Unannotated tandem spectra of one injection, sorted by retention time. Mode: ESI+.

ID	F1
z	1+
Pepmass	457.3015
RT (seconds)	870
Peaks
(225.194,10),(309.380,14),(313.264,21),(315.224,14),(325.346,11),(341.384,12)
(352.337,11),(359.053,13),(369.302,11),(383.274,22),(397.331,12),(399.298,90)
(401.353,37),(412.375,21),(413.419,11),(425.235,16),(439.324,98),(440.339,100)

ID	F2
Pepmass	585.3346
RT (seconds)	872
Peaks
(216.116,69),(298.188,9),(371.213,100),(453.334,5),(538.481,10),(568.448,4)

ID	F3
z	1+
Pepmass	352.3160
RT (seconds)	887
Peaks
(210.204,5),(212.121,6),(226.143,9),(240.132,4),(317.247,5),(334.310,29)
(335.272,100)

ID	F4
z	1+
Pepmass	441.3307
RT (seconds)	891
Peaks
(291.287,5),(315.162,100),(334.882,13),(381.320,4),(423.329,13),(432.959,7)

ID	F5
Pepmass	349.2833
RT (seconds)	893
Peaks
(123.158,10),(125.081,6),(133.103,7),(137.106,6),(149.144,10),(151.186,9)
(165.076,5),(191.188,11),(205.263,5),(209.171,5),(235.269,6),(237.229,6)
(291.305,14),(303.260,7),(313.291,11),(321.290,6),(331.349,100),(332.323,10)

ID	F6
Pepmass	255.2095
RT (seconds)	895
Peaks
(109.079,8),(123.159,9),(131.066,9),(137.124,8),(145.078,23),(157.088,10)
(159.113,14),(163.140,7),(171.151,17),(173.198,9),(185.213,20),(195.111,54)
(199.149,100),(209.176,7),(213.090,20),(219.183,32),(227.208,15),(237.213,85)

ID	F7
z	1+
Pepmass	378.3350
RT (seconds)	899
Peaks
(88.088,95),(111.132,7),(113.093,8),(195.207,8),(227.266,13),(228.224,25)
(248.178,8),(303.277,9),(304.285,26),(305.293,7),(308.277,10),(309.250,8)
(332.274,13),(333.255,12),(336.268,8),(346.376,7),(360.304,100),(361.294,52)

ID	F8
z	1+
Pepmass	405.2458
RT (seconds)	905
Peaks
(170.141,8),(291.193,21),(303.180,100),(321.191,9),(375.250,60)

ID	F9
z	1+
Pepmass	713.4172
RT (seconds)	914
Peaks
(159.128,6),(216.091,74),(298.176,72),(299.188,4),(416.257,13),(499.306,100)
(500.394,15),(581.423,36),(582.519,4),(613.417,5),(695.627,5),(696.484,8)
(704.514,7),(705.250,5)

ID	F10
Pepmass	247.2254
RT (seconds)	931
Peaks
(89.121,22),(107.067,100),(109.090,8),(121.155,8),(123.112,12),(124.115,16)
(135.053,25),(149.190,34),(151.145,11),(163.169,31),(177.168,54),(189.222,17)
(191.199,54),(201.204,9),(203.182,7),(205.137,8),(229.160,82),(230.241,6)

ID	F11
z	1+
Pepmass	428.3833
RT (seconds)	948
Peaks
(271.167,89),(299.151,84),(319.047,6),(323.402,6),(341.109,14),(365.332,16)
(382.355,6),(383.315,67),(392.394,5),(393.318,14),(410.296,30),(411.352,100)
(428.383,41)

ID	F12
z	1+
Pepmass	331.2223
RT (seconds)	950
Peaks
(149.125,4),(261.165,100),(303.265,6),(313.258,16)

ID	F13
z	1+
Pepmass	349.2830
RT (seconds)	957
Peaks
(95.117,7),(111.122,6),(123.111,15),(133.051,7),(151.106,10),(163.195,8)
(165.205,6),(179.122,7),(191.126,16),(195.136,8),(209.145,6),(235.111,7)
(237.166,7),(291.252,16),(293.166,7),(313.342,14),(321.320,7),(331.288,100)

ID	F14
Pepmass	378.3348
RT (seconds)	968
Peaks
(88.091,76),(99.045,7),(113.091,12),(195.131,14),(196.214,7),(227.178,13)
(228.146,14),(260.195,7),(294.235,6),(304.341,23),(308.237,7),(320.257,9)
(322.254,9),(333.217,15),(335.312,6),(343.383,6),(360.237,100),(361.228,54)

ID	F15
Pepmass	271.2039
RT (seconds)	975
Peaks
(133.157,5),(145.171,7),(147.168,6),(149.158,6),(165.137,22),(177.192,10)
(183.129,5),(187.188,9),(197.203,5),(201.189,10),(209.237,8),(211.206,7)
(215.206,40),(225.238,5),(227.245,8),(229.235,12),(243.244,27),(253.253,100)

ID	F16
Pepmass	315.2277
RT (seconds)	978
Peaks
(117.026,63),(133.073,15),(149.122,19),(165.153,21),(189.113,10),(193.172,15)
(203.235,13),(209.149,20),(231.223,31),(241.268,11),(245.178,15),(257.241,12)
(259.175,27),(269.215,14),(279.264,10),(287.258,16),(297.184,100),(298.235,47)

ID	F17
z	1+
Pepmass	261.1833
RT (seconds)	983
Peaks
(107.043,24),(135.067,15),(149.111,28),(151.142,5),(163.187,18),(165.191,7)
(177.121,50),(187.193,10),(191.103,58),(201.201,8),(203.134,18),(205.185,34)
(215.194,5),(217.269,18),(219.210,8),(233.282,10),(243.178,100),(244.156,6)

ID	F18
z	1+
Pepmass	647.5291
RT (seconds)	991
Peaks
(396.321,5),(460.561,5),(508.376,58),(509.441,4),(526.563,8),(535.428,100)
(536.404,5),(546.739,4),(547.603,18),(600.553,30),(629.569,11),(630.451,7)

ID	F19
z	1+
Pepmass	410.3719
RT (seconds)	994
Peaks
(250.157,10),(280.235,5),(284.192,5),(288.236,6),(298.167,10),(350.367,21)
(352.359,30),(364.369,12),(365.358,13),(374.366,8),(375.359,5),(378.363,4)
(392.292,100),(393.275,59)

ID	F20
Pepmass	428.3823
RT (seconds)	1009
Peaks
(102.091,45),(103.902,27),(109.101,33),(117.054,85),(165.090,100),(271.153,95)
(277.215,62),(299.181,54),(330.236,29),(363.261,31),(392.314,49)

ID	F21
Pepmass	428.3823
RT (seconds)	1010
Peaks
(271.202,5),(299.090,22),(309.290,4),(341.035,10),(365.301,20),(370.347,4)
(382.442,5),(383.390,38),(392.258,8),(393.338,14),(410.355,33),(411.320,100)

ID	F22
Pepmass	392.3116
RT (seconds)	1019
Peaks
(192.135,3),(221.174,7),(250.176,4),(262.176,51),(273.147,2),(276.192,7)
(308.195,22),(374.242,11),(374.301,8),(392.313,100)

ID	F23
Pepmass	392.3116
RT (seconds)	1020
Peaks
(221.247,6),(250.200,12),(261.277,4),(262.183,33),(276.297,5),(308.237,7)
(347.357,7),(374.295,100),(375.246,17)

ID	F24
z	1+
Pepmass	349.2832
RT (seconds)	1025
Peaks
(97.125,6),(109.122,17),(119.063,6),(121.032,6),(123.096,16),(133.103,10)
(137.101,9),(149.077,17),(151.137,10),(179.179,6),(187.117,6),(191.193,16)
(195.175,7),(291.266,15),(293.213,9),(313.349,13),(331.306,100),(332.242,10)

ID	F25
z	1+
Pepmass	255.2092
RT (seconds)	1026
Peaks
(109.146,8),(123.125,6),(131.033,9),(145.146,24),(147.138,6),(157.152,14)
(159.103,10),(171.116,20),(173.133,14),(185.125,28),(195.124,36),(199.130,100)
(213.124,24),(219.158,23),(227.131,11),(237.154,75),(238.195,6),(255.207,61)

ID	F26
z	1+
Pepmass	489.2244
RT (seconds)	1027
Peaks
(105.070,39),(119.039,25),(185.140,6),(203.137,9),(207.178,10),(209.103,14)
(228.987,28),(233.128,13),(247.073,20),(265.143,28),(293.045,66),(369.194,63)
(377.239,13),(383.121,100),(433.290,12),(471.398,31),(472.417,13),(480.874,7)

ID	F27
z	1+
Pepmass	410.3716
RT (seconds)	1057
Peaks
(350.321,32),(352.349,27),(354.259,6),(364.368,10),(365.313,8),(369.096,7)
(374.416,8),(375.409,5),(392.365,100),(393.288,19)

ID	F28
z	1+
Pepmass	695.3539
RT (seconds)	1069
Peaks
(281.312,7),(283.247,5),(405.356,6),(526.506,6),(563.495,4),(607.433,5)
(637.424,9),(639.455,5),(649.507,5),(660.516,7),(677.564,18),(678.461,32)
(686.687,100),(687.525,8)

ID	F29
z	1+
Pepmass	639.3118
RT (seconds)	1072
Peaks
(181.025,5),(313.118,4),(369.181,32),(377.090,5),(393.085,4),(394.088,7)
(395.090,6),(433.152,7),(526.182,13),(527.185,30),(582.243,20),(583.247,100)
(611.323,27),(639.311,26)

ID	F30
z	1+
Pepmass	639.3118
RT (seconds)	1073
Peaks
(369.203,4),(582.360,21),(583.316,100),(611.422,41)

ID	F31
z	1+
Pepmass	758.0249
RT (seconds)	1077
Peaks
(117.885,5),(133.085,11),(174.189,6),(184.072,14),(255.230,21),(279.963,6)
(281.051,6),(281.246,58),(282.250,44),(337.062,7),(340.003,100),(367.353,6)
(478.907,6),(516.650,7),(709.698,6)

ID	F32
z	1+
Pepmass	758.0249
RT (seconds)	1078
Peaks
(255.292,21),(281.172,14),(282.281,17),(299.072,8),(339.980,51),(429.124,7)
(503.140,11),(518.317,7),(572.400,7),(645.623,15),(646.528,7),(671.401,6)
(700.503,6),(722.605,8),(723.614,9),(740.385,100),(741.422,49),(749.377,6)

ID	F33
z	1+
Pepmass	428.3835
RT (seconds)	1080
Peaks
(92.865,42),(117.091,91),(121.063,53),(149.059,68),(165.091,98),(225.251,62)
(269.033,53),(392.313,100)

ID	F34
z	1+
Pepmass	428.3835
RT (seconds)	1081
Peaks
(299.288,8),(309.257,4),(316.275,4),(319.048,5),(341.061,16),(347.419,5)
(365.430,19),(370.341,6),(382.365,5),(383.367,20),(392.392,9),(393.396,10)
(410.321,30),(411.321,100)

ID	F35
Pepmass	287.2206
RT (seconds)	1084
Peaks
(137.102,11),(149.143,35),(151.118,14),(161.154,24),(165.181,31),(175.191,32)
(177.154,38),(201.233,21),(203.145,77),(213.259,21),(217.231,65),(227.216,29)
(229.139,20),(231.173,100),(232.169,11),(241.184,50),(245.199,33),(259.276,39)

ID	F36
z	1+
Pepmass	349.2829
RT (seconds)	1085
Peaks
(109.089,14),(121.111,6),(127.110,4),(133.168,5),(137.167,10),(149.161,9)
(167.151,5),(221.227,4),(227.261,4),(251.199,5),(253.247,5),(265.305,6)
(291.289,10),(293.313,7),(303.335,7),(313.282,9),(331.349,100)

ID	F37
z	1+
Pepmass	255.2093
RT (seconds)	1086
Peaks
(119.083,5),(123.160,6),(131.060,11),(133.061,5),(143.166,4),(145.119,22)
(149.146,5),(157.104,13),(159.199,11),(167.187,5),(171.176,24),(173.220,14)
(185.141,28),(195.148,29),(199.157,100),(213.184,21),(227.236,10),(237.207,88)

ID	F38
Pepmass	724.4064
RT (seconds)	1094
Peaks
(133.085,5),(171.137,100),(184.073,22),(255.232,9)

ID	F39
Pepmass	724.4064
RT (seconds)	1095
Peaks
(171.188,56),(255.302,22),(594.375,15),(624.442,12),(638.426,36),(647.400,19)
(660.876,15),(661.638,37),(665.588,13),(666.498,17),(678.527,19),(689.417,100)
(692.731,12),(694.829,20),(705.972,18),(706.659,51),(707.503,68),(715.357,14)

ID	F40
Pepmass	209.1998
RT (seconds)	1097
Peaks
(121.127,5),(123.146,4),(139.152,15),(149.166,47),(151.154,6),(167.044,40)
(181.209,8),(191.144,100)

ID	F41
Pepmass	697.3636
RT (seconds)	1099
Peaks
(305.351,6),(323.269,23),(340.055,6),(355.163,6),(565.405,9),(590.874,46)
(591.485,23),(592.398,5),(610.494,4),(637.325,32),(638.361,8),(639.357,100)
(661.571,5),(669.547,5),(678.683,4),(679.376,10),(680.314,46),(688.845,10)

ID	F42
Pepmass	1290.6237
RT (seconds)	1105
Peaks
(622.281,90),(659.378,100),(837.468,41),(895.231,38),(991.430,40),(1011.063,40)
(1015.624,57),(1073.566,37),(1120.220,37),(1125.899,37),(1132.940,69),(1145.656,47)
(1181.968,51),(1192.232,42),(1203.881,41),(1211.612,66),(1227.779,71),(1272.964,76)

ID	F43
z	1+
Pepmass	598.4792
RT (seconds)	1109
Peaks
(255.230,22),(273.214,9),(291.228,14),(580.391,8),(581.435,100)

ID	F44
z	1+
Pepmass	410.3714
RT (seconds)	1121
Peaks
(123.154,5),(130.027,21),(210.236,21),(211.224,12),(227.250,7),(228.219,6)
(287.239,4),(288.254,7),(350.354,7),(352.345,55),(354.230,7),(363.827,6)
(365.348,16),(369.180,15),(374.448,9),(375.283,7),(392.359,100),(393.282,41)

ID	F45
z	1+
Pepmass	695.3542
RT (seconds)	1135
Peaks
(227.236,6),(309.321,4),(637.481,5),(639.352,6),(677.748,29),(678.601,11)
(686.693,100)

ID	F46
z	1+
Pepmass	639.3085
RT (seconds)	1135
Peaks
(369.181,13),(393.085,5),(394.088,8),(395.090,7),(526.182,14),(527.184,31)
(582.243,21),(583.246,100),(611.324,11),(639.312,22)

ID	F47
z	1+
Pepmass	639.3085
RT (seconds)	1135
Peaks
(582.514,28),(583.315,100),(611.399,19)

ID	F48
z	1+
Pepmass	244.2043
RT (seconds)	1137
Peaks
(243.250,14),(243.286,1),(244.027,1),(244.092,1),(244.129,1),(244.168,7)
(244.205,100),(244.250,2),(244.265,1),(244.277,1)

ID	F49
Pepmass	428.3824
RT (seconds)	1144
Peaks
(285.214,5),(299.256,8),(341.181,15),(365.358,21),(383.295,20),(392.339,11)
(393.385,9),(410.391,30),(411.304,100)

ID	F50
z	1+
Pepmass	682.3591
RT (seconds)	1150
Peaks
(255.268,9),(637.369,100),(665.464,57),(673.831,5)

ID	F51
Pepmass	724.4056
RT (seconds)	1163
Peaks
(184.135,21),(364.233,21),(591.457,9),(625.704,13),(637.469,39),(638.496,32)
(654.569,11),(660.885,19),(661.576,31),(665.452,10),(666.565,39),(675.707,12)
(689.709,37),(690.587,13),(694.946,25),(706.564,100),(707.607,97),(715.702,17)

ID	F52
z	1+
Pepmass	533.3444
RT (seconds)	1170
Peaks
(255.255,44),(324.373,8),(390.423,15),(391.327,11),(392.319,75),(403.333,12)
(421.433,30),(445.506,12),(473.429,19),(474.394,13),(475.499,26),(477.250,22)
(488.456,13),(497.451,15),(515.386,100),(516.394,58),(524.396,14),(525.008,19)

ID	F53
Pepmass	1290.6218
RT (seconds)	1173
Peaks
(584.362,38),(660.254,27),(683.524,31),(696.281,29),(740.578,32),(853.167,25)
(905.843,40),(1081.419,33),(1132.921,100),(1148.258,52),(1149.099,31),(1174.699,61)
(1185.375,40),(1205.705,26),(1231.436,29),(1237.189,38),(1263.967,31),(1273.608,61)

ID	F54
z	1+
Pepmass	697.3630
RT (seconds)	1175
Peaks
(340.053,6),(610.442,4),(637.348,17),(638.327,7),(639.440,100),(669.493,11)
(679.494,13),(680.444,23),(688.701,10)

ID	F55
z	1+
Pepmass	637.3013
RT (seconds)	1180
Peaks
(337.021,6),(393.084,13),(525.178,36),(581.240,100),(637.303,12)

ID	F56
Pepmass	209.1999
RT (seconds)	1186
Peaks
(139.166,8),(149.059,60),(151.171,7),(167.046,43),(173.205,8),(181.212,5)
(182.180,11),(191.065,100)

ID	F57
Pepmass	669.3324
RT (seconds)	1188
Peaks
(133.085,9),(181.024,4),(255.231,27),(281.246,25),(282.250,28),(313.121,9)
(340.005,12),(369.181,67),(433.147,6),(557.203,37),(611.320,7),(613.265,100)
(633.334,7),(639.333,6),(655.771,4),(669.328,98)

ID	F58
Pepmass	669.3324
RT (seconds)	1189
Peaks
(255.260,12),(281.318,6),(295.332,14),(339.879,6),(369.256,5),(557.361,12)
(611.505,18),(613.333,100),(614.389,6),(639.458,8),(651.600,15),(652.458,43)

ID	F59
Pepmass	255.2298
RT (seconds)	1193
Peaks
(143.122,4),(157.183,6),(171.166,15),(185.143,14),(195.108,30),(199.143,50)
(213.145,7),(219.227,27),(237.196,100),(238.283,7)

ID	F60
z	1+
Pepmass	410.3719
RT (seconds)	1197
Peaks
(140.170,6),(195.150,5),(312.312,5),(337.325,7),(350.230,7),(351.172,5)
(352.326,87),(353.240,11),(354.192,8),(364.262,9),(365.372,14),(369.243,16)
(374.428,23),(375.246,7),(376.376,4),(391.336,18),(392.362,100),(393.287,46)

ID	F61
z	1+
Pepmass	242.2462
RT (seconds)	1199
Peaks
(156.184,4),(183.051,5),(200.188,14),(201.159,9),(206.177,7),(207.157,88)
(225.286,100)

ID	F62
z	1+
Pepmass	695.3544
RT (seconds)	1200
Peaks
(171.169,5),(227.227,4),(307.319,4),(309.279,8),(589.679,5),(619.216,5)
(637.526,5),(639.419,7),(664.946,5),(676.784,5),(677.745,33),(678.574,28)
(686.510,100),(687.130,60)

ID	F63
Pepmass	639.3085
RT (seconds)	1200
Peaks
(369.181,11),(394.088,4),(526.182,8),(527.185,20),(582.243,21),(583.247,100)
(611.323,14),(639.312,35)

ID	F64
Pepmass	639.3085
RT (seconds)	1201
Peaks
(582.416,22),(583.311,100),(611.418,20)

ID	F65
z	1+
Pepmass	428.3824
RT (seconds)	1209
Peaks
(255.240,5),(269.248,4),(270.194,6),(271.256,5),(275.246,8),(285.239,9)
(325.390,13),(341.068,22),(354.249,4),(365.397,26),(368.304,6),(370.359,6)
(383.463,22),(393.431,12),(410.348,31),(411.286,100),(428.380,43)

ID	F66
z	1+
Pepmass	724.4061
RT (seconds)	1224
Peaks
(361.233,18),(539.450,19),(637.233,39),(638.492,29),(661.536,28),(665.494,21)
(666.609,24),(672.041,15),(675.564,28),(679.700,28),(688.639,16),(689.588,15)
(690.503,20),(705.736,25),(706.619,69),(707.525,100),(715.793,91),(716.597,28)

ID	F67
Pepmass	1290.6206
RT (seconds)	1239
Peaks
(651.332,73),(653.780,100),(696.521,66),(717.639,45),(727.404,45),(811.582,36)
(845.436,50),(903.903,40),(922.460,37),(940.463,54),(965.062,48),(989.805,40)
(1105.322,44),(1133.131,92),(1176.883,41),(1203.706,50),(1216.672,73),(1277.181,46)

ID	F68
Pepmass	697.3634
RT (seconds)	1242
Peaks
(323.349,14),(610.542,8),(637.430,19),(639.396,100),(679.511,15),(680.398,31)

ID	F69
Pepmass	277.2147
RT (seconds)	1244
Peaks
(109.101,10),(135.153,23),(137.146,18),(149.076,25),(151.083,27),(161.093,11)
(163.098,19),(165.038,26),(175.104,57),(177.114,9),(179.201,16),(189.197,10)
(193.129,21),(203.112,66),(217.122,8),(219.258,10),(221.122,20),(259.211,100)

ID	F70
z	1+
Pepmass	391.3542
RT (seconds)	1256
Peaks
(192.210,5),(220.221,4),(221.175,11),(233.241,4),(236.150,10),(249.127,5)
(250.184,22),(261.170,5),(262.178,54),(264.249,4),(276.176,9),(280.178,4)
(308.371,5),(336.926,34),(347.419,7),(374.312,100),(375.387,11)

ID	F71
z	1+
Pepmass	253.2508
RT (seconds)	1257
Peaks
(97.124,12),(99.139,5),(109.038,11),(111.098,13),(123.118,17),(127.161,5)
(137.153,13),(151.095,33),(155.139,7),(165.213,14),(169.177,8),(179.152,6)
(193.195,6),(195.002,9),(197.192,9),(207.233,14),(211.185,22),(235.163,100)

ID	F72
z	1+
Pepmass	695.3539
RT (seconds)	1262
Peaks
(227.197,7),(283.267,5),(635.599,5),(637.480,8),(677.660,26),(678.491,28)
(686.616,100)

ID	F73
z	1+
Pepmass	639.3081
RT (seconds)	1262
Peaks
(369.181,15),(393.085,4),(394.088,8),(395.090,7),(526.181,14),(527.184,29)
(582.243,20),(583.246,100),(611.323,12),(639.311,20)

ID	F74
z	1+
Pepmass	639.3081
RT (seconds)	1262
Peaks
(582.563,35),(583.278,100),(611.321,25)

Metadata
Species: Homo sapiens
Mass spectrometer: LTQ Orbitrap Velos
Extract: MPLEx chloroform phase (lipids)
Time: 12 h
Treatment: mock infection
Method: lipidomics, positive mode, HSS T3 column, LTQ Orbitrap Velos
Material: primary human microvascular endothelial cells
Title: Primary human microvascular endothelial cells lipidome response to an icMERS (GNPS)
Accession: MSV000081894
